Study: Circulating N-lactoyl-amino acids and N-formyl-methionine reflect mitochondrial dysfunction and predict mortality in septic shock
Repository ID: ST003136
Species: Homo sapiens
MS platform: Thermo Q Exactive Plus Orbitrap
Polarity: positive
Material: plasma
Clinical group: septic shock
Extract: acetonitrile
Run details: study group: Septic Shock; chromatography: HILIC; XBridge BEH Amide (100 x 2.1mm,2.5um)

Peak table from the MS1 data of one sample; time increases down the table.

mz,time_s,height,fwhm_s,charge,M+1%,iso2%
86.060,249,5.9e5,6,-,-,-
646.416,249,3.7e5,6,1,36,-
319.069,249,3.6e5,5,-,-,-
166.110,249,2.2e5,8,-,-,-
188.176,249,2.0e5,40,-,-,-
182.080,249,1.7e5,8,-,-,-
166.057,249,1.3e5,6,-,-,-
576.201,249,1.3e5,13,-,-,-
261.095,249,1.3e5,13,-,-,-
166.068,249,1.2e5,7,-,-,-
130.050,249,1.1e5,9,-,-,-
257.155,249,1.0e5,7,-,-,-
206.045,249,9.0e4,10,-,-,-
164.924,249,8.4e4,8,-,-,-
167.261,249,7.8e4,8,-,-,-
371.123,249,6.8e4,6,-,-,-
666.385,249,6.6e4,8,-,-,-
296.149,251,6.3e5,6,-,-,-
80.050,251,3.7e5,9,-,-,-
339.166,251,3.5e5,5,-,-,-
159.149,251,3.2e5,6,-,-,-
651.371,251,2.4e5,8,-,-,-
268.009,251,2.1e5,9,-,-,-
591.317,251,2.0e5,8,1,26,-
291.138,251,1.7e5,10,-,-,-
228.027,251,1.7e5,6,-,-,-
270.006,251,1.1e5,8,-,-,-
164.993,251,8.4e4,7,-,-,-
513.299,251,7.4e4,10,-,-,-
629.389,251,6.9e4,5,-,-,-
457.066,251,5.4e4,6,-,-,-
448.113,251,5.0e4,5,-,-,-
149.019,252,9.7e5,7,-,-,-
80.948,252,3.2e5,8,-,-,-
268.090,252,2.2e5,6,-,-,-
154.061,252,2.0e5,5,-,-,-
325.968,252,8.5e4,8,-,-,-
256.097,252,8.4e4,6,-,-,-
192.089,252,6.5e4,7,-,-,-
286.086,252,6.1e4,7,-,-,-
191.081,253,5.3e5,6,-,-,-
304.161,253,4.0e5,7,-,-,-
287.160,253,2.8e5,6,-,-,-
326.146,253,2.0e5,8,-,-,-
153.066,253,1.2e5,6,-,-,-
213.087,253,1.0e5,5,-,-,-
313.162,253,9.7e4,7,-,-,-
203.139,253,9.0e4,7,-,-,-
309.142,253,8.6e4,7,-,-,-
552.319,253,7.0e4,7,-,-,-
446.260,253,6.5e4,5,-,-,-
632.363,253,6.3e4,9,-,-,-
162.055,253,5.4e4,7,-,-,-
158.093,254,2.3e5,12,-,-,-
223.021,254,1.8e5,6,-,-,-
390.121,254,1.8e5,5,-,-,-
100.992,254,1.6e5,3,-,-,-
337.142,254,1.6e5,16,-,-,-
119.090,254,1.5e5,31,-,-,-
131.278,254,1.3e5,6,-,-,-
395.196,254,8.7e4,20,-,-,-
760.483,254,7.8e4,5,-,-,-
220.108,254,7.5e4,20,-,-,-
161.038,254,7.4e4,8,-,-,-
402.235,254,7.3e4,5,-,-,-
123.084,254,5.3e4,21,-,-,-
233.150,254,5.2e4,6,-,-,-
511.283,254,4.7e4,6,-,-,-
942.940,255,1.1e6,7,1,28,6
815.817,255,8.4e5,8,1,16,8
146.118,255,4.8e5,6,-,-,-
857.802,255,3.5e5,5,-,-,-
273.048,255,3.0e5,7,-,-,-
183.074,255,1.4e5,5,-,-,-
859.798,255,1.4e5,4,-,-,-
88.318,255,1.2e5,7,-,-,-
188.092,255,1.2e5,6,-,-,-
930.938,255,1.1e5,4,-,-,-
964.921,255,1.0e5,5,-,-,-
88.870,255,1.0e5,8,-,-,-
75.031,255,1.0e5,6,-,-,-
217.068,255,9.8e4,9,-,-,-
358.207,255,9.7e4,4,-,-,-
620.400,255,8.4e4,7,-,-,-
184.064,255,8.0e4,5,-,-,-
137.071,255,5.9e4,23,-,-,-
73.028,255,5.7e4,6,-,-,-
248.043,255,5.6e4,6,-,-,-
257.074,256,7.2e5,7,1,9,-
190.107,256,2.6e5,6,-,-,-
173.129,256,1.9e5,9,-,-,-
948.988,256,1.6e5,7,-,-,-
366.187,256,1.2e5,5,-,-,-
312.117,256,1.1e5,8,-,-,-
344.137,256,9.7e4,11,-,-,-
981.951,256,9.2e4,6,-,-,-
159.076,256,6.7e4,9,-,-,-
188.067,258,9.4e5,5,-,-,-
100.993,258,6.2e5,5,-,-,-
433.031,258,2.6e5,5,-,-,-
